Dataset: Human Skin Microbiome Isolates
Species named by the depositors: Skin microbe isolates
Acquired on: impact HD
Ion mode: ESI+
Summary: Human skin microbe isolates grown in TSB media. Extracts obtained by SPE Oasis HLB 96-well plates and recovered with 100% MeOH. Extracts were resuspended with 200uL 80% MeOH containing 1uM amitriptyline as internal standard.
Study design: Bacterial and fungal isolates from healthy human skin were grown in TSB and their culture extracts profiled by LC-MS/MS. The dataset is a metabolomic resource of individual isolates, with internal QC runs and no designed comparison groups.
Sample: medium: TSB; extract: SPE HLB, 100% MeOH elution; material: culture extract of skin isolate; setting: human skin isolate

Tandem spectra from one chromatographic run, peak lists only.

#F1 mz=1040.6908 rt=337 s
"86.0638","9"
"227.1588","25"
"245.1699","8"
"326.2341","9"
"328.1760","17"
"356.2346","73"
"357.2384","13"
"360.2083","8"
"441.2653","56"
"442.2700","13"
"459.2763","13"
"469.3230","100"
"470.3261","24"
"554.3547","10"
"572.3634","11"
"582.4104","71"
"583.4131","22"
"681.4803","40"
"682.4829","16"
"685.4496","78"
"686.4532","25"
"687.4549","8"

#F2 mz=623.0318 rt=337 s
"269.9233","4"
"287.9355","4"
"289.9297","6"
"290.9167","4"
"331.9436","11"
"351.9508","9"
"353.9471","5"
"393.9638","22"
"395.9585","4"
"413.9703","15"
"415.9649","14"
"455.9824","17"
"457.9800","6"
"475.9895","19"
"477.9860","36"
"540.0037","100"
"541.0065","9"
"558.0155","30"
"623.0315","93"

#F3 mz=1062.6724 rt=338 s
"356.2352","1"
"469.3241","1"
"582.4199","1"
"681.4789","1"
"685.4531","1"
"707.4371","4"
"708.4342","1"
"818.4949","2"
"819.4960","1"
"949.5931","1"
"1060.6587","2"
"1062.6740","100"

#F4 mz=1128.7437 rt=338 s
"227.1592","15"
"326.2351","12"
"328.1776","23"
"370.2513","61"
"371.2529","11"
"434.2468","12"
"441.2671","68"
"442.2716","12"
"483.3392","100"
"484.3452","29"
"533.3185","16"
"554.3538","12"
"596.4290","89"
"597.4315","35"
"646.4054","13"
"695.4952","53"
"696.5031","21"
"741.4808","11"
"759.4912","77"
"760.4943","38"
"1110.7306","14"
"1111.7352","8"

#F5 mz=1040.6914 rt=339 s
"86.0638","8"
"199.1623","9"
"227.1590","25"
"326.2347","10"
"328.1766","15"
"356.2349","69"
"357.2381","15"
"360.2051","7"
"441.2658","50"
"442.2694","11"
"459.2761","12"
"469.3239","100"
"470.3262","27"
"554.3535","9"
"572.3636","12"
"582.4106","76"
"583.4142","24"
"681.4795","39"
"682.4838","16"
"685.4507","75"
"686.4540","28"
"687.4557","8"

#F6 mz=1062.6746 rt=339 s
"356.2320","1"
"441.2682","1"
"463.2557","1"
"469.3247","1"
"470.3293","1"
"539.8191","1"
"582.4135","1"
"583.4119","1"
"681.4807","1"
"685.4493","1"
"686.4567","1"
"707.4338","5"
"708.4395","1"
"818.4937","4"
"819.4962","2"
"949.5894","2"
"950.5938","1"
"1060.6569","2"
"1062.6724","100"

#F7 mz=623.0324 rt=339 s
"274.9188","4"
"289.9300","6"
"290.9155","5"
"331.9435","12"
"333.9407","4"
"351.9517","8"
"352.9362","4"
"353.9473","5"
"393.9636","21"
"413.9705","14"
"415.9671","14"
"455.9831","18"
"457.9780","6"
"475.9902","21"
"477.9853","36"
"540.0046","100"
"541.0074","9"
"558.0153","31"
"623.0316","95"

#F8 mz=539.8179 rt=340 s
"86.0645","15"
"123.0882","7"
"290.1385","9"
"340.3090","11"
"341.2537","8"
"362.1928","25"
"362.6937","16"
"381.7300","55"
"382.2315","31"
"391.1804","7"
"417.7259","39"
"418.2239","16"
"426.7266","26"
"427.2345","16"
"474.2731","12"
"474.7638","10"
"483.2753","100"
"483.7765","38"
"484.2724","12"
"497.2752","39"
"531.3115","13"
"539.8160","73"

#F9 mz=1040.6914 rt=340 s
"86.0640","8"
"199.1614","8"
"227.1587","26"
"245.1701","9"
"326.2341","11"
"328.1769","17"
"356.2349","68"
"357.2385","14"
"360.2042","7"
"441.2658","51"
"442.2711","12"
"459.2768","11"
"469.3233","100"
"470.3258","28"
"554.3526","10"
"572.3644","11"
"582.4104","75"
"583.4152","25"
"681.4830","39"
"682.4829","17"
"685.4515","73"
"686.4538","29"

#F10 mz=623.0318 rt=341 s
"289.9311","6"
"291.9257","4"
"331.9441","12"
"333.9399","4"
"351.9513","8"
"353.9467","5"
"393.9641","21"
"413.9707","13"
"415.9673","14"
"455.9839","20"
"457.9796","5"
"475.9896","23"
"477.9865","40"
"540.0037","100"
"541.0060","11"
"558.0144","31"
"619.4409","8"
"620.4421","8"
"623.0315","90"

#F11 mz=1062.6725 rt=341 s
"441.2606","1"
"469.3267","1"
"470.3336","1"
"582.4163","1"
"686.4582","1"
"707.4376","4"
"708.4308","1"
"818.4924","4"
"819.4891","1"
"820.5101","1"
"949.5880","1"
"950.5878","1"
"1060.6570","5"
"1062.6715","100"

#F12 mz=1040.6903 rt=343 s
"86.0645","17"
"199.1611","12"
"227.1585","25"
"229.1033","10"
"328.1740","16"
"356.2354","71"
"357.2352","13"
"360.2029","15"
"441.2658","60"
"442.2702","12"
"459.2762","19"
"469.3230","100"
"470.3275","27"
"554.3559","19"
"572.3675","10"
"582.4084","80"
"583.4119","28"
"681.4803","43"
"682.4844","16"
"685.4493","79"
"686.4574","35"
"687.4536","15"

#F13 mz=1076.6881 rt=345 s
"370.2522","1"
"441.2686","1"
"483.3427","1"
"484.3425","1"
"596.4238","1"
"685.4520","1"
"695.4973","1"
"696.4999","1"
"707.4318","4"
"708.4368","1"
"832.5092","3"
"833.5072","1"
"963.6026","1"
"1074.6703","1"
"1076.6886","100"

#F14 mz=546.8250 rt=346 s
"86.0637","13"
"362.1923","35"
"362.6936","18"
"379.7317","10"
"388.7379","44"
"389.2403","16"
"389.7388","7"
"424.7319","49"
"425.2318","28"
"425.7337","14"
"433.7354","15"
"434.2342","7"
"481.2787","14"
"481.7834","8"
"490.2823","81"
"490.7841","57"
"491.2834","18"
"491.7835","7"
"536.2753","9"
"537.8170","9"
"538.3246","11"
"546.8265","100"

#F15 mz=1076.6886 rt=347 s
"370.2502","1"
"441.2607","1"
"483.3409","1"
"596.4255","1"
"685.4501","2"
"686.4532","1"
"695.5037","1"
"707.4333","4"
"708.4377","1"
"832.5045","3"
"833.5069","1"
"963.6059","1"
"964.6119","1"
"1074.6722","3"
"1076.6881","100"

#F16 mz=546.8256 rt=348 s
"86.0648","12"
"362.1925","40"
"362.6977","17"
"366.7243","9"
"379.7324","17"
"388.7382","52"
"389.2361","21"
"391.6835","8"
"415.7256","10"
"424.7348","53"
"425.2343","44"
"425.7310","16"
"433.7402","16"
"434.2389","12"
"481.2751","17"
"481.7774","16"
"490.2820","77"
"490.7832","75"
"491.2818","28"
"491.7815","8"
"537.8134","11"
"546.8264","100"

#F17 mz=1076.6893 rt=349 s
"483.3414","1"
"596.4175","1"
"685.4488","1"
"707.4293","4"
"708.4415","2"
"832.5074","4"
"833.5040","1"
"836.4878","1"
"963.5944","2"
"964.6052","1"
"1016.6257","1"
"1058.6790","1"
"1074.6730","8"
"1076.6884","100"

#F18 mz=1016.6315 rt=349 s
"707.4404","1"
"772.4406","1"
"903.5432","1"
"1016.6306","100"

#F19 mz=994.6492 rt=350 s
"86.0636","15"
"199.1621","16"
"227.1590","38"
"229.1019","18"
"245.1710","14"
"310.1910","32"
"328.1798","25"
"342.1943","18"
"360.2053","14"
"423.2788","32"
"441.2727","54"
"442.2756","14"
"536.3659","20"
"554.3740","44"
"555.3754","13"
"653.4489","18"
"669.4099","15"
"685.4509","100"
"686.4539","43"
"881.5652","16"
"976.6381","14"
"994.6486","92"

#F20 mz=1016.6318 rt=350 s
"516.7995","1"
"707.4334","1"
"772.4509","1"
"1016.6313","100"

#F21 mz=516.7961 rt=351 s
"86.0631","6"
"269.1239","5"
"307.0987","12"
"345.6995","8"
"358.7078","25"
"359.2108","18"
"362.1902","14"
"362.6950","8"
"363.1617","19"
"364.1671","5"
"367.7137","10"
"394.7032","20"
"395.1996","16"
"403.7047","7"
"419.2188","5"
"440.2064","5"
"460.2527","54"
"460.7525","44"
"461.2551","11"
"507.7894","4"
"516.7977","100"

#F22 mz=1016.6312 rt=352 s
"516.7971","1"
"707.4305","1"
"772.4525","1"
"1016.6302","100"

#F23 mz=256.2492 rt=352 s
"88.0431","10"
"98.0307","2"
"102.0614","11"
"116.0778","6"
"130.0960","6"
"144.1136","3"
"158.1250","2"
"256.2482","100"

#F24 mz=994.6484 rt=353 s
"86.0635","15"
"199.1617","15"
"227.1577","44"
"229.1005","23"
"245.1710","16"
"310.1911","33"
"328.1817","24"
"328.1955","24"
"342.1920","19"
"423.2799","30"
"441.2700","58"
"442.2749","14"
"459.2759","13"
"536.3622","22"
"554.3751","41"
"555.3740","18"
"653.4501","19"
"669.4078","14"
"685.4503","100"
"686.4554","42"
"881.5664","17"
"994.6490","89"

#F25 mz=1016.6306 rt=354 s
"227.1584","1"
"338.2172","1"
"519.2612","1"
"685.4460","1"
"690.4241","1"
"1014.5865","1"
"1016.6320","100"

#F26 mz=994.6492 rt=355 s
"227.1577","23"
"229.1020","10"
"245.1713","13"
"300.1446","10"
"310.1892","11"
"328.1793","19"
"338.2233","10"
"413.2376","18"
"423.2796","12"
"441.2801","23"
"469.3231","12"
"554.3753","21"
"653.4532","15"
"657.4193","54"
"658.4223","19"
"671.4369","21"
"685.4499","41"
"686.4551","18"
"881.5638","15"
"895.5889","10"
"976.6366","14"
"994.6492","100"

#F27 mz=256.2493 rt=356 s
"88.0449","13"
"95.0539","7"
"102.0617","17"
"114.0639","6"
"116.0766","9"
"256.2494","100"

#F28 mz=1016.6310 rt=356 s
"227.1592","2"
"328.1789","3"
"344.2245","2"
"441.2690","2"
"442.2658","2"
"456.3104","2"
"457.3204","3"
"557.3700","2"
"570.4064","3"
"571.4094","2"
"573.3612","2"
"685.4470","5"
"686.4438","3"
"687.4590","4"
"688.4567","5"
"689.4677","4"
"899.6028","2"
"994.6601","2"
"1012.6672","10"
"1013.6813","4"
"1014.6729","3"
"1016.6288","100"

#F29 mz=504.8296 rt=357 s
"84.0116","24"
"86.0639","96"
"102.0239","29"
"130.0240","24"
"195.1556","44"
"199.1606","79"
"201.1050","63"
"227.1582","100"
"228.1619","16"
"229.1016","40"
"245.1705","30"
"324.2076","53"
"325.2090","23"
"328.1775","46"
"342.1942","49"
"342.2156","36"
"395.2576","23"
"441.2683","40"
"455.3082","35"
"501.3777","28"
"502.3756","77"
"503.3084","43"

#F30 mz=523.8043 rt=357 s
"86.0641","10"
"311.2826","4"
"324.2080","3"
"339.1995","5"
"352.7105","7"
"353.2057","3"
"362.1942","15"
"362.6927","9"
"365.7167","23"
"366.2165","9"
"401.7126","20"
"402.2128","16"
"402.7129","4"
"410.7180","9"
"411.2147","8"
"425.2333","4"
"458.7566","5"
"467.2599","50"
"467.7621","36"
"468.2643","11"
"510.2577","8"
"523.8030","100"
